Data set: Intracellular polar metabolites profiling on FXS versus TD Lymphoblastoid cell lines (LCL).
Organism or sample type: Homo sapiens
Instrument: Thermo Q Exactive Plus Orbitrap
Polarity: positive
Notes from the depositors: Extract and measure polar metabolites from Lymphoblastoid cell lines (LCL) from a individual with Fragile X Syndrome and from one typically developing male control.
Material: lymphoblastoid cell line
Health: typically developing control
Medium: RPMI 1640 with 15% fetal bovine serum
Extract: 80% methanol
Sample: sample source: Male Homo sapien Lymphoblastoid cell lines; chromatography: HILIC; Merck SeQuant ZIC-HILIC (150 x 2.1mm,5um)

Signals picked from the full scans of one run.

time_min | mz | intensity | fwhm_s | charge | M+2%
5.60 | 325.038 | 3.0e5 | 16 | - | -
5.60 | 118.078 | 2.2e5 | 17 | - | -
5.60 | 303.056 | 1.5e5 | 13 | - | -
5.60 | 193.095 | 7.7e4 | 17 | - | -
5.60 | 103.076 | 6.4e4 | 14 | - | -
5.60 | 189.988 | 5.4e4 | 10 | - | -
5.60 | 206.147 | 4.8e4 | 127 | - | -
5.60 | 279.101 | 4.7e4 | 9 | - | -
5.60 | 605.093 | 4.4e4 | 13 | - | -
5.60 | 788.616 | 4.3e4 | 11 | - | -
5.60 | 456.120 | 3.7e4 | 11 | - | -
5.62 | 118.079 | 3.0e5 | 16 | - | -
5.62 | 223.165 | 1.6e5 | 11 | - | -
5.62 | 118.129 | 1.4e5 | 13 | - | -
5.62 | 193.155 | 1.3e5 | 11 | - | -
5.62 | 124.042 | 6.5e4 | 20 | - | -
5.62 | 237.164 | 6.1e4 | 126 | - | -
5.62 | 269.211 | 6.0e4 | 47 | - | -
5.62 | 95.086 | 5.6e4 | 20 | - | -
5.62 | 341.012 | 4.5e4 | 13 | - | -
5.62 | 132.081 | 4.4e4 | 55 | - | -
5.65 | 257.147 | 3.4e5 | 11 | 1 | -
5.65 | 235.165 | 1.5e5 | 10 | - | -
5.65 | 476.062 | 9.0e4 | 13 | - | -
5.65 | 145.134 | 8.1e4 | 32 | - | -
5.65 | 313.176 | 7.6e4 | 10 | - | -
5.65 | 162.113 | 7.0e4 | 62 | - | -
5.65 | 193.144 | 4.9e4 | 85 | - | -
5.65 | 168.150 | 4.5e4 | 32 | - | -
5.65 | 168.066 | 3.7e4 | 23 | - | -
5.67 | 127.087 | 9.3e4 | 43 | - | -
5.67 | 128.082 | 7.0e4 | 111 | - | -
5.67 | 117.465 | 6.9e4 | 11 | - | -
5.67 | 142.123 | 6.1e4 | 62 | - | -
5.67 | 118.713 | 5.7e4 | 11 | - | -
5.67 | 246.139 | 5.7e4 | 16 | - | -
5.67 | 216.066 | 5.3e4 | 21 | - | -
5.67 | 225.196 | 4.4e4 | 69 | - | -
5.67 | 143.154 | 4.1e4 | 10 | - | -
5.67 | 394.352 | 3.8e4 | 10 | - | -
5.69 | 191.150 | 9.5e4 | 11 | - | -
5.69 | 140.082 | 7.6e4 | 53 | - | -
5.69 | 151.058 | 5.4e4 | 11 | - | -
5.69 | 132.121 | 5.2e4 | 77 | - | -
5.69 | 112.095 | 5.1e4 | 20 | - | -
5.69 | 172.170 | 4.9e4 | 133 | - | -
5.69 | 105.045 | 4.7e4 | 11 | - | -
5.69 | 760.585 | 4.6e4 | 23 | - | -
5.69 | 123.092 | 4.6e4 | 17 | - | -
5.69 | 112.112 | 3.8e4 | 48 | - | -
5.69 | 139.112 | 3.8e4 | 49 | - | -
5.72 | 118.075 | 2.0e5 | 9 | - | -
5.72 | 102.055 | 1.1e5 | 19 | - | -
5.72 | 176.139 | 9.5e4 | 11 | - | -
5.72 | 251.185 | 9.3e4 | 96 | - | -
5.72 | 365.105 | 9.0e4 | 24 | - | -
5.72 | 101.116 | 8.3e4 | 114 | - | -
5.72 | 122.081 | 8.1e4 | 130 | - | -
5.72 | 392.148 | 6.7e4 | 16 | - | -
5.72 | 267.173 | 6.1e4 | 6 | - | -
5.72 | 147.113 | 5.0e4 | 16 | - | -
5.72 | 170.129 | 3.8e4 | 54 | - | -
5.74 | 164.092 | 3.2e5 | 16 | - | -
5.74 | 248.149 | 2.8e5 | 14 | - | -
5.74 | 118.096 | 2.6e5 | 9 | - | -
5.74 | 203.175 | 1.4e5 | 16 | - | -
5.74 | 195.996 | 9.2e4 | 10 | - | -
5.74 | 416.373 | 7.7e4 | 95 | - | -
5.74 | 249.061 | 7.2e4 | 10 | - | -
5.74 | 118.066 | 6.5e4 | 26 | - | -
5.74 | 194.022 | 6.5e4 | 11 | - | -
5.74 | 218.175 | 6.3e4 | 17 | - | -
5.74 | 87.027 | 4.4e4 | 6 | - | -
5.74 | 158.040 | 3.0e4 | 17 | - | -
5.77 | 211.069 | 2.0e5 | 14 | - | -
5.77 | 234.145 | 1.0e5 | 12 | - | -
5.77 | 436.342 | 4.8e4 | 48 | - | -
5.77 | 206.067 | 4.6e4 | 59 | - | -
5.77 | 240.143 | 4.1e4 | 12 | - | -
5.79 | 172.060 | 1.6e5 | 13 | - | -
5.79 | 101.071 | 7.9e4 | 26 | - | -
5.79 | 446.167 | 4.1e4 | 23 | - | -
5.79 | 156.077 | 4.1e4 | 51 | - | -
5.79 | 162.091 | 3.4e4 | 20 | - | -
5.79 | 105.045 | 2.9e4 | 26 | - | -
5.79 | 142.050 | 2.4e4 | 10 | - | -
5.81 | 174.124 | 1.0e5 | 14 | - | -
5.81 | 223.129 | 5.9e4 | 12 | - | -
5.81 | 270.218 | 5.8e4 | 59 | - | -
5.81 | 196.097 | 5.4e4 | 16 | - | -
5.81 | 203.139 | 4.2e4 | 13 | - | -
5.81 | 246.243 | 4.2e4 | 54 | - | -
5.81 | 601.334 | 3.9e4 | 12 | - | -
5.81 | 176.038 | 3.7e4 | 9 | - | -
5.81 | 106.065 | 3.6e4 | 42 | - | -
5.81 | 124.112 | 2.8e4 | 42 | - | -
5.84 | 186.149 | 8.9e4 | 17 | - | -
5.84 | 103.956 | 8.2e4 | 10 | - | -
5.84 | 222.112 | 6.9e4 | 49 | - | -
5.84 | 151.112 | 5.9e4 | 127 | - | -
